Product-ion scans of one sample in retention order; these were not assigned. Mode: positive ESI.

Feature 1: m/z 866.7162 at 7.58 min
(866.7117,100)
(790.6575,13)
(681.5803,6)
(628.5995,5)
(184.0731,4)
(808.6777,3)
(262.0507,2)
(610.5961,1)
(59.0631,1)
(863.9167,1)
(808.7045,1)
(185.0788,1)
(808.5588,1)
(646.6288,1)

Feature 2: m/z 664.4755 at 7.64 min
(608.3948,100)
(552.3320,77)
(496.2700,69)
(551.3286,23)
(495.2646,21)
(440.2045,19)
(439.2028,12)
(607.3901,11)
(646.6173,7)
(384.1432,5)
(383.1386,4)
(327.0787,2)
(628.6011,2)

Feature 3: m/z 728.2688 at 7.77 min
(339.2894,100)
(390.2750,48)
(587.5370,34)
(462.2946,9)
(710.5401,7)
(305.2860,5)
(265.2519,4)
(710.5745,4)
(292.2968,3)
(392.2923,2)
(337.2794,2)
(310.3066,2)
(446.3018,2)
(95.0884,1)

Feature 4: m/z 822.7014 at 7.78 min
(804.6680,100)
(642.6192,39)
(624.6056,12)
(184.0723,12)
(264.2670,10)
(660.6283,7)
(262.2506,4)
(626.6216,2)
(276.2687,2)

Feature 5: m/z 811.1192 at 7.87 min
(792.6707,100)
(630.6183,65)
(264.2691,37)
(793.6744,34)
(612.6082,22)
(631.6235,13)
(648.6287,9)
(282.2798,5)
(613.6116,4)
(614.6230,4)
(252.2688,4)
(600.6083,4)
(265.2724,3)
(649.6334,2)

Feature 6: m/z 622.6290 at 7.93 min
(604.6016,100)
(264.2679,47)
(586.5922,10)
(282.2798,8)
(252.2674,4)
(574.5931,3)
(340.3539,1)

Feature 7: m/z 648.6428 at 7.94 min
(630.6183,100)
(264.2692,41)
(612.6041,13)
(282.2791,7)
(252.2682,4)
(600.6094,3)

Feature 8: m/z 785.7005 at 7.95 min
(767.6580,100)
(605.6057,44)
(264.2686,16)
(587.5951,13)
(265.2720,11)
(604.6025,8)
(623.6161,7)
(586.5901,2)
(589.6107,2)
(282.2791,2)
(575.5952,2)
(766.6545,2)
(252.2670,2)
(283.2814,1)

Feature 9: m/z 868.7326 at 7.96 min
(868.7321,100)
(792.6691,26)
(630.6167,11)
(810.6791,8)
(612.6044,3)
(59.0630,3)
(264.2670,2)
(648.6285,2)
(865.9567,1)
(184.0719,1)

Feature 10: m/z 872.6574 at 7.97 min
(687.6273,100)
(814.6856,87)
(184.0727,16)
(813.6882,5)
(796.6704,3)
(185.0768,1)
(812.5493,1)

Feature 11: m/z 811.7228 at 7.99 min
(793.6716,100)
(631.6196,43)
(613.6099,13)
(264.2679,9)
(630.6161,8)
(649.6295,7)
(265.2709,6)
(262.2522,6)
(263.2548,4)
(752.5853,3)
(184.0726,3)
(612.6025,3)
(615.6245,2)
(601.6076,2)

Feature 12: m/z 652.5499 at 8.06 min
(652.5443,100)
(634.6262,71)
(547.4700,23)
(381.2966,21)
(355.2824,16)
(407.3123,14)
(379.2827,12)
(575.4977,8)
(264.2690,4)
(353.2671,4)
(616.6134,3)
(285.2983,3)
(409.3328,2)
(263.2369,2)

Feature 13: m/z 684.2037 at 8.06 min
(684.1997,100)
(429.0916,21)
(341.0173,14)
(355.0682,9)
(221.0819,4)
(281.0491,3)
(400.9808,1)
(267.0007,1)
(207.0328,1)
(295.1008,1)
(147.0679,1)
(475.0170,1)
(651.1339,1)
(489.0443,1)

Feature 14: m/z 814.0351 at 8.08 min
(651.6433,100)
(633.6331,54)
(184.0725,46)
(650.6418,21)
(632.6300,13)
(795.6761,11)
(284.2935,4)
(615.6235,4)
(811.0860,3)
(285.2974,3)
(124.9993,2)
(652.6428,2)
(266.2831,2)
(302.3048,2)

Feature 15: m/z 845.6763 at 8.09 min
(845.6719,100)
(828.6849,25)
(666.6351,22)
(648.6218,9)
(184.0728,7)
(660.5984,6)
(787.6671,4)
(185.0755,2)
(625.6321,2)
(810.6791,2)
(186.0770,1)
(659.5964,1)
(624.6257,1)
(842.9889,1)

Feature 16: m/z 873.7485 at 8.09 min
(815.6949,100)
(688.6281,40)
(184.0726,13)
(687.6326,4)
(624.6264,1)

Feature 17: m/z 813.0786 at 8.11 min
(650.6422,100)
(632.6312,64)
(794.6797,8)
(284.2941,6)
(651.6481,5)
(184.0734,5)
(614.6192,5)
(266.2832,3)
(633.6370,3)
(302.3040,2)
(366.3718,1)

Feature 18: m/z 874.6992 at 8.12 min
(816.6458,100)
(689.6421,51)
(184.0731,8)

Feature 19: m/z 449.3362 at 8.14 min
(59.0631,100)
(419.3519,12)
(171.1498,8)
(368.3375,8)
(420.3178,4)

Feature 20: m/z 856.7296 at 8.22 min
(856.7277,100)
(838.7016,44)
(676.6511,11)
(780.6730,11)
(658.6389,9)
(659.5955,9)
(618.6184,5)
(677.6049,4)
(798.6819,3)
(694.6668,3)
(395.3520,3)
(675.6470,3)
(264.2692,2)
(657.6373,2)

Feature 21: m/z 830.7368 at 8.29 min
(812.6880,100)
(650.6364,34)
(632.6260,25)
(668.6494,11)
(184.0732,10)
(649.6284,10)
(631.6221,8)
(264.2685,6)
(265.2722,6)
(648.6235,5)
(630.6121,5)
(620.6224,4)
(813.7010,4)
(634.6354,3)

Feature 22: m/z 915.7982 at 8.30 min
(915.7889,100)
(813.6879,18)
(812.6888,17)
(795.6851,16)
(857.6846,16)
(810.6821,15)
(794.6804,13)
(632.6407,8)
(732.5807,7)
(856.5957,7)
(633.6220,5)
(264.2733,5)
(184.0721,5)
(815.6813,5)

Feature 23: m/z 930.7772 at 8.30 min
(872.7056,100)
(843.6610,77)
(794.6932,45)
(810.6696,34)
(795.6946,23)
(813.6864,21)
(812.7016,17)
(184.0698,13)
(119.0286,11)
(842.6565,10)
(828.6770,10)
(264.2633,10)
(632.6393,9)
(633.6331,9)

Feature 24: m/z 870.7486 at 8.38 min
(870.7440,100)
(794.6840,43)
(632.6317,19)
(812.6949,14)
(59.0634,4)
(614.6241,4)
(264.2683,4)
(650.6427,3)
(184.0727,3)
(867.9666,2)
(616.6383,1)

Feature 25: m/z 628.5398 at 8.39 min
(628.5463,100)
(355.2858,49)
(523.4693,44)
(383.3160,39)
(211.2010,5)
(467.4315,4)
(411.3510,4)
(341.3086,3)
(239.2327,2)
(551.5115,2)
(593.5406,2)
(495.4300,1)

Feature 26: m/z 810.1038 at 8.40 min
(792.6862,100)
(421.3670,98)
(792.6542,74)
(264.2641,72)
(669.6223,66)
(392.2894,62)
(794.7048,56)
(419.3442,54)
(791.6968,50)
(630.6130,50)
(774.6819,44)
(520.4172,41)
(544.3688,32)
(184.0766,27)

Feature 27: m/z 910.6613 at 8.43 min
(910.6671,100)
(492.3733,26)
(850.6417,15)
(852.6841,8)
(552.4042,5)
(432.3487,4)
(907.8074,1)
(504.3541,1)
(850.6802,1)
(725.6253,1)
(612.4253,1)
(510.3706,1)

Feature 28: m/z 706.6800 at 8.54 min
(573.4843,100)
(435.3461,90)
(409.3297,82)
(601.5171,29)
(407.3154,26)
(706.6790,21)
(689.5673,15)
(184.0728,9)
(263.2369,6)
(463.3741,3)
(591.5129,2)
(237.2246,2)
(433.3304,2)

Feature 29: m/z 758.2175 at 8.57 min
(758.2148,100)
(281.0509,10)
(429.0871,7)
(341.0197,6)
(415.0359,5)
(503.0997,4)
(355.0671,3)
(339.2885,3)
(617.5841,2)
(503.1200,2)
(184.0714,2)
(221.0865,2)
(207.0337,1)
(367.3311,1)

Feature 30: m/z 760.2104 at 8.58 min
(760.2198,100)
(184.0732,82)
(505.1071,6)
(281.0502,6)
(283.0443,4)
(282.0508,3)
(343.0166,3)
(429.0788,3)

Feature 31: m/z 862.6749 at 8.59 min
(677.6321,100)
(845.7162,51)
(846.6789,46)
(804.6644,32)
(683.6805,30)
(676.6125,25)
(663.6123,18)
(665.6424,17)
(804.6371,14)
(689.6550,12)
(844.7078,11)
(675.6328,11)
(683.6571,10)
(845.6614,10)

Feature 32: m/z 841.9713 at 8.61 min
(184.0728,100)
(679.6758,53)
(661.6630,33)
(837.6749,11)
(838.6756,8)
(823.7173,7)
(782.6170,6)
(678.6755,6)
(839.6926,6)
(782.5723,5)
(817.7159,4)
(815.6956,4)
(816.6951,4)
(660.6606,4)

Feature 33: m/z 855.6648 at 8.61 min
(855.6738,100)
(844.6724,65)
(714.6461,44)
(184.0724,9)
(807.5870,6)
(683.5877,4)
(845.6801,3)
(713.6363,3)
(796.5908,2)
(839.6833,2)
(713.6635,2)
(661.6008,1)
(661.6277,1)
(839.7112,1)

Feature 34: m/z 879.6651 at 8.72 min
(866.6630,100)
(833.5994,13)
(738.6491,13)
(807.5872,9)
(709.6108,9)
(820.5859,7)
(683.5941,6)
(696.5940,5)

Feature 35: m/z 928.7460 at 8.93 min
(870.6916,100)
(928.7468,31)
(868.6055,15)
(184.0728,6)
(825.5648,2)

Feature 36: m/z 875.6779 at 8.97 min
(690.6470,100)
(689.6422,15)
(817.6453,7)
(870.6871,5)
(184.0717,4)
(858.6989,4)
(817.6840,3)
(830.6546,2)
(870.7203,2)
(817.7137,2)
(576.5209,1)
(858.6682,1)
(688.4614,1)

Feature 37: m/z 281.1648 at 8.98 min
(151.0284,100)
(150.0264,71)
(149.0225,65)
(281.1650,21)
(207.0915,20)
(206.0883,13)
(122.0311,4)
(121.0297,3)
(123.0358,3)
(205.0860,3)
(93.0368,2)
(57.0718,2)

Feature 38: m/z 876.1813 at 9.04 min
(184.0727,100)
(185.0751,35)
(690.6465,26)
(186.0774,20)
(873.7159,11)
(872.7055,11)
(691.6510,7)
(858.6866,5)
(872.7385,5)
(872.9244,4)

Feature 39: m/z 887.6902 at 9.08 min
(690.6468,100)
(708.6532,37)
(426.4034,25)
(425.3970,23)
(880.6639,21)
(339.2870,21)
(689.6440,18)
(340.2875,15)
(184.0728,12)
(880.6992,10)
(707.6535,8)
(878.7039,7)
(879.7095,6)
(574.4879,5)

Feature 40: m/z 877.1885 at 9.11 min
(184.0728,100)
(877.1954,40)
(873.7093,39)
(872.7008,38)
(185.0745,36)
(859.7041,30)
(186.0779,30)
(858.6901,25)
(691.6436,20)
(874.7049,10)
(187.0822,7)
(603.5328,7)
(835.6041,6)
(690.6448,6)

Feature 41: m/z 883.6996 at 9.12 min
(872.7101,100)
(883.6981,28)
(835.6155,10)
(184.0734,9)
(711.6276,5)
(873.7136,5)
(689.6428,2)

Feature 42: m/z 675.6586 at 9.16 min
(640.6277,100)
(360.3513,17)
(675.6624,14)
(658.6392,3)

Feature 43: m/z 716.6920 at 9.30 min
(716.6921,100)
(59.0625,17)
(601.5172,10)
(575.5030,5)
(339.2849,4)
(378.2829,1)
(628.5369,1)
(714.4205,1)
(680.6146,1)
(681.6120,1)
(699.4942,1)
(699.5120,1)
(714.3922,1)
(280.3062,1)

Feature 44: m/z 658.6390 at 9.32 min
(658.6452,100)
(640.6288,92)
(360.3535,13)
(638.5852,1)
(641.6357,1)

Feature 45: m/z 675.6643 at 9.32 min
(640.6274,100)
(360.3525,17)
(675.6646,11)
(658.6370,3)

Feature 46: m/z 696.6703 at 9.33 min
(661.6129,100)
(397.3680,42)
(339.2883,35)
(679.6191,8)
(425.3979,6)
(311.2585,3)

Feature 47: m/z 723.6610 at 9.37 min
(688.6312,100)
(723.6678,60)
(663.4506,29)
(424.3846,11)
(423.3827,10)
(340.2904,8)
(551.3259,7)
(339.2880,7)
(425.4003,6)
(338.2821,5)
(426.4044,5)
(495.2761,5)
(625.5226,5)
(337.2789,4)

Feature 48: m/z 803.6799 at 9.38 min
(803.6839,100)
(413.2663,15)
(662.6163,8)
(184.0725,4)
(59.0629,3)
(688.6245,3)
(641.6333,2)
(743.6107,1)
(548.4717,1)
(786.6257,1)
(531.4316,1)
(785.6845,1)
(785.6298,1)
(367.3759,1)

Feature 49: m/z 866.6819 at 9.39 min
(577.5183,100)
(575.5030,78)
(549.4861,55)
(831.7421,35)
(849.7526,33)
(807.5876,18)
(551.5014,12)
(683.5967,11)
(593.5090,7)
(661.6144,4)
(567.4947,2)
(592.4977,2)
(838.6862,2)
(579.5270,1)

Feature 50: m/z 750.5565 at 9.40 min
(750.5483,100)
(479.4103,50)
(451.3770,39)
(549.4891,39)
(477.3905,38)
(495.4386,37)
(575.5022,35)
(505.4272,21)
(453.3928,19)
(547.4694,12)
(465.3941,11)
(603.5383,10)
(707.5004,10)
(561.4797,9)

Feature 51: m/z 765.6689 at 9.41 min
(765.6742,100)
(494.4310,12)
(520.4388,8)
(578.5125,7)
(548.4861,6)
(493.4168,5)
(465.3995,4)
(521.4582,4)
(467.4085,3)
(59.0618,3)
(490.4028,3)
(547.4742,3)
(468.4019,3)
(624.5272,3)

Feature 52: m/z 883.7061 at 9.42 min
(883.7127,100)
(872.7083,91)
(835.6187,10)
(184.0720,9)
(711.6252,5)
(873.7050,4)
(689.6437,2)
(824.5853,2)
(824.6172,1)
(601.5081,1)

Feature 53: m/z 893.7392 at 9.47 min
(858.7533,100)
(576.5053,70)
(604.5377,44)
(876.7703,37)
(602.5206,37)
(575.5035,30)
(578.5214,28)
(834.6052,22)
(603.5317,20)
(577.5192,18)
(601.5199,17)
(710.6099,13)
(574.4880,6)
(840.7507,4)

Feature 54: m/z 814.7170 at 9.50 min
(573.4875,100)
(797.6548,95)
(184.0727,71)
(519.4377,69)
(543.4390,67)
(517.4232,48)
(571.4674,46)
(547.4695,36)
(575.5022,32)
(599.5015,29)
(197.0806,22)
(796.6793,19)
(597.4924,17)
(779.6467,15)

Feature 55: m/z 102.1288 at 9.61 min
(60.0472,100)
(102.1273,96)
(60.0831,25)
(58.0679,6)
(74.0976,5)
(72.0818,2)
(57.0732,2)
(84.0835,2)
(61.0679,1)
(61.0436,1)

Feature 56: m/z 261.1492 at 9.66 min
(98.9744,100)
(201.0642,24)
(140.0002,18)
(159.0346,10)
(141.0044,4)

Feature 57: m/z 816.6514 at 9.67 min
(545.4556,100)
(573.4869,93)
(519.4401,92)
(799.6825,46)
(521.4564,24)
(575.5023,23)
(571.4719,22)
(599.5034,20)
(517.4260,19)
(547.4728,18)
(601.5182,15)
(781.6699,9)
(184.0732,6)
(543.4401,5)

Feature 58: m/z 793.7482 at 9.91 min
(520.4452,100)
(522.4594,99)
(550.4902,81)
(548.4751,69)
(519.4401,54)
(521.4570,53)
(576.5073,44)
(496.4442,37)
(578.5211,35)
(547.4727,33)
(549.4852,32)
(494.4290,28)
(495.4384,24)
(552.5045,17)

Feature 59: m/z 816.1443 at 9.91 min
(184.0735,100)
(551.4973,6)
(185.0794,5)
(125.0001,3)
(813.0587,3)
(797.6765,2)
(521.4584,2)
(631.5606,2)
(520.4491,2)
(813.1119,2)
(653.6853,2)
(799.6633,2)
(797.7035,2)
(548.4976,2)

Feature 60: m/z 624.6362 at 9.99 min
(624.6286,100)
(606.6177,68)
(284.2923,7)
(340.3524,5)
(588.6127,5)
(266.2801,3)
(302.3081,2)
(604.6837,1)

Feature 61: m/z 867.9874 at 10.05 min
(523.4719,100)
(808.5934,75)
(684.6189,41)
(88.1133,40)
(595.4614,38)
(184.0733,29)
(807.5782,26)
(594.5123,24)
(623.4908,22)
(563.7881,22)
(684.5842,21)
(808.5610,18)
(799.6716,17)
(89.1173,16)

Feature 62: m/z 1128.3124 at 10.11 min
(1128.3077,100)
(1109.9484,24)
(355.0712,10)
(429.0867,8)
(1110.9603,5)
(503.1104,4)
(281.0493,3)
(221.0830,2)
(633.6370,2)
(1111.2639,2)
(1111.3093,2)
(264.2697,2)
(615.6259,1)
(651.1506,1)

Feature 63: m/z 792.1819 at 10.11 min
(521.4605,100)
(607.5670,63)
(184.0680,58)
(606.5776,52)
(606.5480,46)
(630.6371,40)
(612.6010,39)
(493.4287,32)
(262.2504,28)
(264.2684,22)
(607.5339,20)
(549.4853,19)
(519.4526,18)
(495.4467,18)

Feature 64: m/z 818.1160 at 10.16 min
(184.0735,100)
(547.4651,17)
(633.5654,12)
(185.0757,11)
(521.4446,10)
(575.4925,10)
(573.4941,9)
(760.5937,7)
(519.4670,5)
(547.4458,4)
(547.5051,4)
(731.5734,3)
(124.9984,3)
(186.0781,3)

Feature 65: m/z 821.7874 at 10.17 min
(550.4887,100)
(548.4738,95)
(549.4858,67)
(576.5053,66)
(547.4706,61)
(524.4742,43)
(522.4581,33)
(575.5016,33)
(523.4704,26)
(521.4551,20)
(578.5211,19)
(804.7144,10)
(577.5168,8)
(819.1170,4)

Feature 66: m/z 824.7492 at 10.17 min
(824.7459,100)
(551.4933,19)
(550.4838,19)
(549.4785,12)
(552.4938,11)
(579.5125,7)
(553.5001,7)
(525.4755,6)
(578.5088,6)
(548.4739,6)
(576.5018,3)
(524.4651,3)
(527.4843,3)
(523.4691,2)

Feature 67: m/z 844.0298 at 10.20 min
(184.0711,100)
(659.5988,21)
(571.4857,9)
(689.6312,8)
(185.0733,7)
(826.6991,7)
(573.5112,5)
(728.5551,4)
(573.4638,4)
(573.4899,4)
(547.4886,3)
(125.0034,3)
(841.9584,3)
(826.7112,3)

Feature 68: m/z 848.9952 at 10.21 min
(575.4941,100)
(577.5074,96)
(576.5043,84)
(574.4895,75)
(551.4927,66)
(550.4893,64)
(549.4813,55)
(831.7330,33)
(548.4733,33)
(573.4865,24)
(603.5252,21)
(602.5219,15)
(547.4709,12)
(553.5098,7)

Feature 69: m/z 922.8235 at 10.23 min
(601.5161,100)
(623.5015,52)
(905.7568,51)
(575.5012,45)
(625.5166,34)
(603.5310,24)
(577.5159,17)
(649.5162,12)
(651.5312,11)
(339.2884,11)
(287.2365,9)
(337.2715,7)
(599.5003,7)
(549.4801,6)

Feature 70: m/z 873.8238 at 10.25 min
(856.7449,100)
(576.5038,93)
(600.5050,84)
(574.4891,81)
(602.5197,75)
(575.5006,74)
(573.4861,62)
(599.5015,62)
(601.5178,53)
(578.5199,51)
(577.5172,36)
(838.7364,22)
(550.4913,10)
(870.9847,10)

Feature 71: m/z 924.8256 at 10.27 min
(907.7734,100)
(627.5355,87)
(625.5168,69)
(577.5130,51)
(578.5234,50)
(601.5185,49)
(579.5273,48)
(576.5067,39)
(599.5045,38)
(575.5039,26)
(651.5273,23)
(603.5284,18)
(653.5408,17)
(624.5064,17)

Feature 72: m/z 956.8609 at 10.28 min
(956.8543,100)
(102.1287,15)
(184.0741,2)
(88.1137,1)
(74.0985,1)
(898.7233,1)
(953.7861,1)

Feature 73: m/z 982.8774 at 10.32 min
(982.8690,100)
(102.1283,15)
(796.7291,1)
(601.5185,1)
(523.4688,1)
(587.4721,1)
(575.5065,1)
(602.5073,1)
(881.7368,1)
(823.7855,1)
(848.7889,1)
(922.7039,1)
(919.6346,1)
(965.6887,1)

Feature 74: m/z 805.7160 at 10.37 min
(549.4838,100)
(805.7230,90)
(551.5047,51)
(690.6429,26)
(577.5155,22)
(523.4708,16)
(184.0718,4)
(551.4730,2)
(788.7527,2)
(547.7492,2)
(521.4485,2)
(239.2421,2)
(606.5615,2)
(579.5234,2)

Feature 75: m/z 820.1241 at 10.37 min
(547.4775,100)
(549.4886,82)
(549.4688,38)
(575.5078,28)
(523.4745,26)
(548.4720,21)
(577.5324,16)
(551.5015,16)
(184.0732,13)
(802.8353,9)
(186.0816,9)
(548.4927,4)
(185.0693,2)

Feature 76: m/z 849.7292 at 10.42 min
(576.5033,100)
(575.5003,74)
(578.5186,63)
(550.4883,61)
(552.5037,54)
(549.4855,42)
(577.5151,39)
(551.5007,36)
(604.5355,11)
(832.7448,10)
(847.0557,5)
(603.5320,4)
(548.4722,4)
(263.2359,4)

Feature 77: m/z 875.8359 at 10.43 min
(576.5040,100)
(602.5200,87)
(575.5005,80)
(578.5188,72)
(601.5164,63)
(604.5345,60)
(577.5156,57)
(858.7601,54)
(603.5331,43)
(263.2373,8)
(872.9944,8)
(840.7509,8)
(574.4909,8)
(265.2531,6)

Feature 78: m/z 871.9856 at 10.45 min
(184.0721,100)
(573.4913,10)
(574.4839,9)
(854.7177,8)
(185.0778,7)
(576.5149,6)
(687.6249,5)
(575.5006,5)
(855.7460,4)
(686.5827,3)
(549.4834,3)
(577.5332,3)

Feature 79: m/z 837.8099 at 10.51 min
(564.5061,100)
(563.5020,46)
(578.5220,37)
(538.4901,30)
(552.5040,25)
(577.5186,17)
(537.4853,17)
(550.4877,14)
(551.5009,13)
(566.5187,12)
(549.4874,8)
(592.5350,7)
(565.5162,7)
(524.4736,3)

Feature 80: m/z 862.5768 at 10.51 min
(563.5018,100)
(589.5178,89)
(577.5176,70)
(591.5334,41)
(575.5024,39)
(603.5341,35)
(549.4872,24)
(565.5171,18)
(845.7594,9)
(617.5472,7)
(561.4848,5)
(547.4655,3)
(265.2519,3)
(860.0303,2)

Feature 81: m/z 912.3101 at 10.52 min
(912.3054,100)
(608.8616,17)
(609.8647,15)
(607.8568,14)
(591.5353,11)
(610.8735,10)
(611.8818,9)
(612.8781,7)
(895.7522,3)
(613.8844,2)
(607.8989,2)
(603.5422,2)
(909.3781,2)
(287.2334,2)

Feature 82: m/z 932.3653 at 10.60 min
(74.0988,100)
(632.5569,80)
(932.3618,56)
(611.8731,44)
(627.8981,38)
(605.5496,34)
(649.5107,32)
(874.6898,30)
(631.5564,22)
(845.6968,22)
(628.8925,19)
(578.5030,18)
(628.9415,16)
(603.5242,16)

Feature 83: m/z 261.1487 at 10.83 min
(98.9784,100)
(140.0039,44)
(141.0001,32)
(99.9769,20)
(160.0328,17)
(158.9989,17)
(79.0562,12)
(99.9828,7)

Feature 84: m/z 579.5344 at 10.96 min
(579.5347,100)
(301.1413,73)
(253.2514,1)

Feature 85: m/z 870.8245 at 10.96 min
(870.8144,100)
(582.5410,37)
(581.5414,25)
(184.0729,23)
(583.5461,22)
(580.5363,10)
(573.4843,8)
(599.5057,7)
(685.6061,6)
(853.7323,4)
(575.5001,3)
(571.4681,2)
(549.4930,2)

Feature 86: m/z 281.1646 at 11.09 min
(151.0280,100)
(150.0263,78)
(149.0226,55)
(281.1645,25)
(207.0920,17)
(206.0872,9)
(205.0844,4)
(121.0299,4)
(122.0309,3)
(123.0341,2)
(57.0729,1)

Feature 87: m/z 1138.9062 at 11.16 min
(1138.9102,100)
(502.2889,37)
(752.5557,27)
(459.2462,3)
(414.2711,1)
(339.2874,1)

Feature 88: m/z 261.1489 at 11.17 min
(98.9754,100)
(201.0247,63)
(159.0326,56)
(226.1882,53)
(217.1756,52)
(159.0077,45)
(142.0385,32)
(160.0283,11)
(99.9824,9)

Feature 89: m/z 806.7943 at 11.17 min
(806.7958,100)
(535.5449,41)
(533.5344,37)
(561.5663,13)
(184.0738,12)
(691.6306,7)
(691.6677,7)
(507.5130,6)
(789.8223,5)
(535.4583,5)
(415.3212,5)
(771.4521,4)
(803.9704,3)
(789.7708,3)

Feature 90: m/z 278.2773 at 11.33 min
(149.0225,100)
(158.0121,24)
(205.0863,18)
(98.9764,11)
(121.0284,5)
(218.0343,3)
(218.0698,2)
(243.1256,2)
(243.1603,1)
(65.0413,1)
(261.1226,1)

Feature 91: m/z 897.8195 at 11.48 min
(897.8143,100)
(207.9986,2)
(690.6379,2)
(600.5027,1)
(712.6313,1)
(880.7452,1)
(837.6759,1)
(778.6139,1)
(810.6193,1)
(576.5106,1)
(837.6102,1)
(838.6423,1)
(714.6359,1)

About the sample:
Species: Mus musculus
Study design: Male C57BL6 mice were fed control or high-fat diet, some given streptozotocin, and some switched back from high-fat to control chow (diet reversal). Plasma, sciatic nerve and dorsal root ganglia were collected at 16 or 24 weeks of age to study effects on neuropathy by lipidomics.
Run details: treatment: control diet; material: sciatic nerve; strain: C57BL/6; time: 24 weeks of age
Dataset: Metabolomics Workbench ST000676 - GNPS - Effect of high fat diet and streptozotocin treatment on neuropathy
